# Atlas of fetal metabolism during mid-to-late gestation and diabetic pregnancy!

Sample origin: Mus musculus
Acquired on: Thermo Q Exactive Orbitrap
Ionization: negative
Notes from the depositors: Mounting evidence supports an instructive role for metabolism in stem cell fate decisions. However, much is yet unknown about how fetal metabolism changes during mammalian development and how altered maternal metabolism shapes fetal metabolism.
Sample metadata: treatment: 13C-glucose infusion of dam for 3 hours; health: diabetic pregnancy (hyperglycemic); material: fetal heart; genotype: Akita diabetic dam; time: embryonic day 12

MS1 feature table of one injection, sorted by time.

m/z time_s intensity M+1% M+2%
98.9725 489 7.3e4 - -
226.0478 489 6.5e4 - -
397.1290 489 6.0e4 - -
423.0293 489 4.8e4 - -
247.0929 489 4.7e4 - -
245.0560 489 4.3e4 - -
180.9510 489 4.1e4 - -
479.1735 489 4.1e4 - -
202.0025 489 3.9e4 - -
283.0977 489 3.6e4 - -
173.0556 489 3.6e4 - -
207.0503 489 3.4e4 - -
117.0544 489 3.2e4 - -
184.0006 489 3.1e4 - -
72.0077 489 2.6e4 - -
145.9962 492 2.4e5 - -
146.0198 492 1.5e5 - -
146.0531 492 1.4e5 - -
174.1001 492 1.3e5 - -
317.0871 492 1.1e5 34 -
96.9578 492 9.5e4 - -
96.9790 492 8.6e4 - -
244.1017 492 8.5e4 - -
244.0717 492 7.6e4 - -
147.0950 492 7.4e4 - -
96.9937 492 7.1e4 - -
96.9714 492 6.9e4 - -
211.0239 492 6.7e4 - -
297.0821 492 6.1e4 - -
148.0990 492 5.7e4 - -
96.9650 492 5.6e4 - -
170.0333 492 5.1e4 - -
242.0792 492 3.8e4 - -
174.0872 495 2.8e5 - -
174.0641 495 2.6e5 11 -
174.0314 495 2.2e5 - -
132.0231 495 2.2e5 - -
174.0125 495 1.9e5 - -
132.0332 495 1.5e5 - -
174.0460 495 1.4e5 - -
